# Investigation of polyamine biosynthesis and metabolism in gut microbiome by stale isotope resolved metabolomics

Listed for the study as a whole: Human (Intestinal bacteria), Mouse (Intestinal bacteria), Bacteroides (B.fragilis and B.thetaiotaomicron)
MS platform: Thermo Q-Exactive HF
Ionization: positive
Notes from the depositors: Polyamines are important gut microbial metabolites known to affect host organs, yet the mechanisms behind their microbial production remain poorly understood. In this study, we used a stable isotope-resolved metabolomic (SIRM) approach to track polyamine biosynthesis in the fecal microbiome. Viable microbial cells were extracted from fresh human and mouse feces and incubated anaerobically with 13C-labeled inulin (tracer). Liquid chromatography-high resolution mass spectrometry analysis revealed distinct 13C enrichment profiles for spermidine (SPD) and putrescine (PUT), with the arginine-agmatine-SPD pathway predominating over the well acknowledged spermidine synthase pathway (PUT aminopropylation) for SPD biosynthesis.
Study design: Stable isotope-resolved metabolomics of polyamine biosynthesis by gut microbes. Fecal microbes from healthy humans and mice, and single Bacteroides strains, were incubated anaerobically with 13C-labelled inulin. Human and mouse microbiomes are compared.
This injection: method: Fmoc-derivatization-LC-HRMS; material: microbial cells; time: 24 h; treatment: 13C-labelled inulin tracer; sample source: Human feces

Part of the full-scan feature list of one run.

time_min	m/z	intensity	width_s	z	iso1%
8.62	100.084	8.1e5	2	-	-
8.62	88.048	1.3e6	8	-	-
8.62	565.673	9.4e5	4	-	-
8.62	447.347	7.9e5	2	-	-
8.63	194.096	3.0e6	7	-	-
8.63	130.155	1.5e6	15	-	-
8.64	85.065	1.0e6	78	-	-
8.65	295.287	1.1e6	4	-	-
8.65	370.324	1.0e6	4	-	-
8.65	115.073	1.0e6	5	-	-
8.65	91.987	8.1e5	4	-	-
8.65	294.148	7.1e5	3	-	-
8.65	123.117	6.7e5	2	-	-
8.65	390.163	6.4e5	7	-	-
8.66	95.086	6.7e5	2	-	-
8.66	104.071	5.5e5	2	-	-
8.66	373.303	5.2e5	4	-	-
8.67	409.087	1.6e6	10	-	-
8.67	281.051	1.0e6	90	-	-
8.67	149.045	6.1e5	12	-	-
8.68	130.154	1.5e6	6	-	-
8.69	199.180	5.3e5	2	-	-
8.69	167.085	5.1e5	5	-	-
8.70	239.070	1.6e6	4	-	-
8.70	761.230	1.5e6	8	1	43
8.70	376.259	9.5e5	5	-	-
8.70	393.285	8.4e5	5	-	-
8.70	224.128	5.9e5	76	-	-
8.70	130.200	5.5e5	3	-	-
8.70	104.050	2.1e6	7	-	-
8.73	89.060	2.5e6	4	-	-
8.73	130.154	1.6e6	7	-	-
8.73	425.206	7.1e5	7	-	-
8.74	102.128	1.9e6	18	-	-
8.74	130.164	1.7e6	71	-	-
8.74	114.092	2.8e6	3	-	-
8.74	80.050	1.4e6	10	-	-
8.74	124.087	5.5e5	6	-	-
8.75	145.122	5.0e5	99	-	-
8.76	104.050	2.0e6	6	-	-
8.76	100.084	5.3e5	46	-	-
8.76	130.199	6.3e5	4	-	-
8.77	130.154	1.9e6	5	-	-
8.78	102.128	2.0e6	17	-	-
8.78	109.101	6.0e5	95	-	-
8.78	89.060	2.7e6	1	-	-
8.78	81.070	2.0e6	3	-	-
8.78	195.138	1.1e6	6	1	16
8.79	114.091	2.8e6	10	1	10
8.79	159.065	6.8e5	99	-	-
8.79	130.119	6.3e5	3	1	7
8.79	224.062	6.0e5	25	-	-
8.80	80.050	1.5e6	30	-	-
8.80	445.212	1.2e6	6	1	35
8.80	89.060	2.7e6	2	-	-
8.81	194.048	7.5e5	5	-	-
8.82	133.032	1.9e6	5	1	7
8.82	143.107	5.2e5	108	-	-
8.83	130.154	1.9e6	7	-	-
8.83	130.120	6.2e5	3	-	-
8.84	394.107	1.1e6	5	1	21
8.84	87.044	9.2e5	2	-	-
8.84	271.078	7.2e5	5	1	22
8.84	131.157	7.2e5	2	-	-
8.85	89.060	2.8e6	13	-	-
8.85	136.021	1.7e6	5	-	-
8.86	104.071	7.4e5	1	-	-
8.87	130.154	1.8e6	7	-	-
8.87	101.096	1.4e6	10	-	-
8.88	130.199	6.2e5	3	-	-
8.88	300.060	6.2e5	93	-	-
8.89	281.138	2.1e6	6	-	-
8.89	397.200	7.0e5	6	-	-
8.89	130.118	7.3e5	3	-	-
8.90	130.154	2.0e6	9	-	-
8.90	214.089	1.2e6	117	-	-
8.90	135.080	1.6e6	7	-	-
8.90	446.253	7.6e5	6	1	32
8.90	295.117	6.4e5	6	1	20
8.90	130.121	6.2e5	3	-	-
8.91	851.396	5.6e5	4	-	-
8.92	81.070	2.2e6	10	-	-
8.92	116.053	1.8e6	11	-	-
8.92	454.170	5.6e5	8	-	-
8.92	88.113	1.7e6	37	-	-
8.92	130.199	6.6e5	5	-	-
8.93	451.222	1.5e6	7	1	31
8.93	98.060	9.7e5	7	-	-
8.93	296.164	9.2e5	7	-	-
8.94	453.167	2.4e6	7	-	-
8.94	284.331	1.7e6	9	1	24
8.94	473.204	9.0e5	5	-	-
8.96	357.180	3.1e6	8	-	-
8.96	130.118	6.1e5	3	-	-
8.97	378.109	7.9e5	7	-	-
8.97	372.199	1.3e6	8	-	-
8.97	358.184	6.6e5	6	-	-
8.98	364.094	1.4e6	7	1	20
8.98	149.064	8.9e5	4	-	-
8.99	179.077	1.1e6	3	-	-
8.99	130.119	6.8e5	2	-	-
9.00	81.070	1.9e6	4	-	-
9.00	130.154	1.8e6	9	1	7
9.01	136.021	1.7e6	7	-	-
9.04	79.055	1.8e6	17	-	-
9.04	111.117	1.2e6	3	-	-
9.04	130.199	6.9e5	4	-	-
9.05	183.080	2.7e6	9	1	13
9.06	428.168	2.0e6	6	1	20
9.06	130.154	1.9e6	2	-	-
9.06	129.127	1.8e6	9	1	11
9.06	111.117	1.3e6	5	-	-
9.06	130.119	6.7e5	2	-	-
9.06	188.070	1.6e6	6	1	13
9.07	408.084	5.3e5	13	-	-
9.08	193.101	2.2e6	6	1	22
9.08	101.096	1.4e6	4	1	10
9.08	449.147	1.3e6	6	1	30
9.08	205.097	1.2e6	6	1	12
9.08	249.087	1.0e6	6	1	16
9.08	406.125	9.5e5	5	1	27
9.08	131.157	9.1e5	2	-	-
9.08	384.144	8.5e5	5	1	19
9.08	444.191	6.8e5	6	1	27
9.08	121.065	6.2e5	10	-	-
9.08	130.122	5.5e5	5	-	-
9.09	130.199	6.9e5	5	-	-
9.09	130.154	1.9e6	5	-	-
9.10	83.086	6.2e5	55	-	-
9.10	102.128	1.9e6	5	-	-
9.10	116.034	1.3e6	8	-	-
9.12	376.058	2.4e6	5	1	16
9.12	358.367	2.2e6	7	1	24
9.12	473.204	9.4e5	4	-	-
9.12	378.094	8.7e5	8	1	21
9.12	393.113	7.9e5	14	-	-
9.12	89.060	2.7e6	10	-	-
9.12	130.119	6.9e5	3	-	-
9.13	88.113	1.7e6	6	-	-
9.13	81.070	2.1e6	4	-	-
9.13	451.222	1.4e6	7	1	28
9.13	101.096	1.4e6	5	-	-
9.13	131.156	1.0e6	10	-	-
9.14	130.154	2.1e6	9	-	-
9.14	383.159	1.1e6	8	-	-
9.16	102.128	1.8e6	1	-	-
9.18	440.409	1.3e6	6	1	28
9.18	412.064	7.0e5	7	1	34
9.18	102.128	1.9e6	3	-	-
9.20	81.070	1.9e6	3	-	-
9.20	104.050	1.6e6	2	-	-
9.20	130.199	7.4e5	6	-	-
9.20	241.085	6.2e5	6	1	22
9.20	355.069	5.0e5	87	-	-
9.20	114.092	2.8e6	15	-	-
9.21	89.060	2.1e6	2	-	-
9.21	390.082	1.9e6	6	1	29
9.21	168.015	2.0e6	6	1	11
9.21	115.039	1.6e6	12	-	-
9.21	131.165	8.6e5	43	-	-
9.21	407.109	5.6e5	5	1	25
9.22	88.113	1.8e6	8	1	6
9.22	415.186	9.8e5	21	-	-
9.22	130.120	7.5e5	3	-	-
9.22	130.200	6.0e5	2	-	-
9.24	150.988	5.9e5	6	-	-
9.24	81.070	1.9e6	4	-	-
9.25	136.021	1.6e6	2	-	-
9.25	302.269	7.4e5	11	-	-
9.26	131.156	9.3e5	3	-	-
9.26	130.154	1.9e6	6	-	-
9.27	101.096	1.3e6	4	-	-
9.27	130.119	7.3e5	3	1	10
9.28	136.021	1.6e6	2	-	-
9.29	102.128	1.8e6	5	-	-
9.29	91.039	1.5e6	3	-	-
9.29	111.117	1.2e6	2	-	-
9.29	102.092	7.1e5	25	-	-
9.29	227.200	7.0e5	7	1	21
9.29	130.121	5.3e5	2	-	-
9.29	139.112	1.4e6	4	-	-
9.30	80.050	1.5e6	7	-	-
9.30	131.156	9.0e5	2	-	-
9.30	130.199	7.2e5	4	-	-
9.30	149.045	6.2e5	73	-	-
9.30	163.039	5.7e5	10	-	-
9.32	114.091	2.9e6	2	-	-
9.32	226.094	8.5e5	5	-	-
9.33	111.117	2.5e6	2	-	-
9.33	130.154	2.2e6	10	-	-
9.33	116.053	1.5e6	4	-	-
9.34	81.070	2.0e6	5	-	-
9.34	102.128	1.9e6	3	-	-
9.34	79.055	1.5e6	16	-	-
9.34	130.119	7.4e5	3	1	7
9.34	114.091	2.7e6	3	-	-
9.34	270.315	2.5e6	10	-	-
9.34	199.169	2.1e6	7	-	-
9.34	132.102	1.8e6	1	-	-
9.35	139.112	1.5e6	26	-	-
